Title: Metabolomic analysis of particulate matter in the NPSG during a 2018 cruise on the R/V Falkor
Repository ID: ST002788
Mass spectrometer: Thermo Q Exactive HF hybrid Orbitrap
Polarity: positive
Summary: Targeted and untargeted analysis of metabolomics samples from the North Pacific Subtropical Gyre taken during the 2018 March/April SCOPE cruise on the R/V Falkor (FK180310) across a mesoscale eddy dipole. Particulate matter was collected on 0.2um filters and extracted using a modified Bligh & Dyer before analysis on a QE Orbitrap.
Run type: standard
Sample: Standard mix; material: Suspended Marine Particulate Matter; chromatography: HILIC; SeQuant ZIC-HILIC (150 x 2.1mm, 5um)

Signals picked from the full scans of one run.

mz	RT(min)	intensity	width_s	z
312.041	10.91	4.7e5	222	-
111.092	10.91	4.0e5	4	-
101.071	10.91	3.7e5	4	-
157.170	10.91	3.7e5	116	-
146.092	10.91	3.5e5	4	-
223.987	10.91	3.4e5	4	-
98.072	10.91	3.2e5	4	-
282.118	10.94	3.5e5	14	-
123.040	10.99	6.2e7	259	1
333.129	11.02	9.3e6	11	1
239.021	11.02	1.7e6	247	-
183.028	11.03	2.6e6	246	-
313.000	11.03	1.6e6	244	-
245.099	11.05	4.3e5	13	2
95.044	11.11	1.0e6	231	-
94.546	11.12	7.8e5	867	-
61.040	11.14	5.2e5	43	-
123.081	11.17	6.3e5	22	-
125.038	11.20	9.2e6	258	-
124.044	11.20	2.5e6	260	-
140.004	11.20	1.4e6	245	-
314.997	11.20	4.4e5	245	-
158.015	11.21	1.1e6	246	-
84.012	11.21	8.5e5	93	-
92.037	11.24	6.4e5	21	-
125.045	11.36	5.0e5	254	-
269.010	11.38	9.4e5	245	-
73.532	11.39	3.2e5	521	-
181.031	11.44	9.5e6	246	-
199.041	11.48	1.4e6	245	-
241.019	11.49	6.8e5	244	-
61.040	11.49	4.5e5	8	-
314.001	11.49	4.5e5	244	-
166.046	11.51	1.9e6	81	-
226.021	11.51	4.9e5	244	-
123.081	11.56	5.6e5	8	-
353.056	11.59	3.8e5	21	-
92.037	11.60	5.9e5	7	-
285.145	11.62	7.1e5	13	2
252.083	11.62	3.4e5	12	-
148.060	11.63	5.0e6	12	1
130.050	11.63	1.1e6	12	-
84.045	11.65	7.4e5	13	-
211.056	11.66	4.1e5	12	-
180.044	11.66	3.8e5	252	-
164.067	11.67	2.9e7	254	-
166.064	11.67	4.4e6	255	-
197.008	11.67	1.3e6	245	-
74.097	11.67	8.9e5	195	1
231.983	11.67	3.5e5	243	-
92.037	11.71	6.5e5	9	-
102.022	11.72	5.2e5	85	-
201.039	11.87	4.3e5	188	-
166.071	11.87	3.2e5	254	-
92.037	11.90	5.8e5	19	-
155.982	12.01	9.4e5	244	-
83.015	12.01	7.2e5	251	-
102.022	12.01	5.4e5	9	-
61.040	12.11	5.9e5	38	-
184.073	12.11	3.8e5	17	-
82.538	12.13	7.3e5	72	-
123.080	12.13	5.3e5	10	-
82.538	12.26	6.0e5	11	-
123.081	12.26	5.9e5	28	-
92.037	12.35	6.3e5	33	-
82.538	12.43	6.7e5	11	-
61.040	12.43	4.8e5	20	-
102.022	12.56	4.7e5	22	-
122.007	12.61	9.4e5	85	-
61.040	12.61	4.8e5	8	-
82.538	12.67	5.7e5	12	-
61.040	12.68	4.5e5	5	-
114.092	12.71	3.5e5	8	-
92.037	12.77	6.1e5	35	-
123.081	12.77	5.6e5	13	-
61.040	12.80	4.8e5	6	-
82.538	12.83	4.9e5	6	-
97.065	12.86	3.1e5	8	-
123.081	13.00	5.5e5	10	-
123.080	13.04	5.7e5	4	-
102.022	13.04	4.9e5	23	-
118.035	13.06	3.3e5	64	-
97.065	13.14	3.3e5	15	-
114.092	13.17	3.8e5	32	-
82.538	13.20	6.9e5	23	-
102.022	13.20	5.4e5	14	-
82.538	13.33	7.6e5	37	-
123.081	13.33	6.2e5	31	-
61.040	13.33	5.9e5	35	-
92.037	13.36	5.5e5	7	-
114.092	13.39	3.8e5	29	-
102.022	13.47	5.4e5	18	-
92.037	13.48	5.5e5	14	-
61.040	13.62	5.9e5	19	-
168.044	13.69	3.3e5	256	-
92.037	13.72	4.9e5	13	1
61.040	13.75	5.5e5	10	-
102.022	13.78	5.7e5	29	-
166.046	13.84	2.2e6	83	-
92.037	13.92	5.0e5	12	-
166.046	13.93	2.1e6	113	-
384.934	14.10	1.0e6	26	-
202.997	14.11	1.4e7	29	1
123.081	14.11	6.8e5	63	-
161.970	14.11	4.9e5	28	-
421.902	14.11	4.7e5	22	-
114.092	14.11	3.9e5	59	-
386.931	14.13	3.7e5	24	1
221.008	14.14	3.7e6	25	-
218.975	14.14	1.2e6	28	-
265.003	14.14	1.1e6	31	-
138.091	14.14	9.2e5	337	-
223.005	14.14	6.6e5	25	-
137.983	14.14	3.2e5	17	-
250.988	14.16	1.5e7	32	1
244.024	14.16	1.4e7	25	1
276.965	14.16	6.1e6	21	-
465.926	14.16	4.4e6	14	1
391.958	14.16	3.7e6	15	1
317.991	14.16	2.3e6	19	1
420.901	14.16	1.5e6	22	-
278.961	14.16	1.2e6	21	-
260.001	14.16	1.1e6	25	1
95.044	14.16	9.4e5	420	-
294.975	14.16	8.8e5	18	-
74.097	14.16	7.5e5	4	-
422.898	14.16	6.3e5	22	-
366.909	14.16	4.1e5	15	-
293.991	14.16	4.0e5	17	1
385.935	14.16	3.2e5	25	-
133.028	14.17	4.6e6	15	-
292.942	14.17	8.1e5	20	-
368.943	14.17	6.6e5	15	1
114.559	14.17	4.4e5	188	-
230.995	14.17	4.1e5	14	-
495.870	14.17	4.0e5	17	-
363.016	14.17	3.8e5	13	-
367.959	14.17	3.8e5	14	-
496.866	14.19	5.8e5	17	-
222.008	14.19	4.7e5	25	-
350.932	14.20	2.6e6	17	1
248.022	14.20	1.4e6	13	-
580.920	14.20	1.1e6	13	1
277.965	14.20	8.3e5	21	-
695.914	14.20	8.1e5	13	1
252.964	14.20	4.5e5	16	1
179.981	14.20	4.2e5	25	-
494.869	14.22	1.3e6	19	-
224.979	14.25	9.5e5	22	1
363.960	14.25	5.1e5	26	-
396.914	14.25	4.1e5	13	1
470.883	14.25	3.5e5	13	-
322.946	14.25	3.5e5	22	-
284.004	14.37	1.1e6	35	1
268.014	14.37	9.6e5	35	-
282.279	14.37	4.0e5	119	-
223.977	14.37	3.5e5	31	-
242.977	14.38	8.2e5	36	1
92.037	14.40	5.6e5	43	-
348.967	14.41	7.0e5	36	1
97.065	14.41	3.4e5	82	-
296.046	14.41	3.3e5	399	-
118.035	14.61	3.1e5	24	-
82.538	14.63	6.8e5	47	-
61.040	14.63	6.5e5	50	-
82.538	14.78	6.1e5	14	-
92.037	14.79	4.5e5	6	-
183.029	14.85	1.9e6	385	-
181.031	14.87	6.8e6	382	-
225.021	14.87	1.5e6	381	-
123.081	14.87	5.6e5	33	-
241.019	14.87	4.9e5	317	-
118.035	14.87	3.1e5	16	-
114.092	14.90	3.8e5	8	-
92.037	14.91	4.5e5	53	-
97.065	14.91	3.1e5	32	-
182.031	15.02	1.6e6	382	-
239.021	15.02	1.2e6	314	-
240.022	15.02	4.6e5	314	-
118.035	15.05	3.7e5	7	-
82.538	15.14	1.0e6	38	-
202.997	15.14	4.1e5	4	-
244.024	15.14	3.1e5	4	-
269.011	15.19	6.9e5	381	-
123.081	15.23	5.2e5	11	-
202.997	15.23	3.5e5	4	-
122.007	15.29	1.6e6	4	-
202.997	15.29	3.8e5	4	-
244.024	15.29	3.3e5	4	-
199.042	15.37	1.3e6	381	1
314.002	15.37	3.5e5	381	-
314.997	15.37	3.3e5	380	-
201.039	15.47	3.7e5	381	-
123.081	15.50	5.2e5	24	-
114.092	15.59	4.4e5	55	-
197.009	15.67	1.1e6	381	-
118.035	15.71	3.8e5	40	-
102.022	15.76	6.2e5	93	-
313.000	15.79	1.2e6	381	-
92.037	15.98	4.3e5	61	-
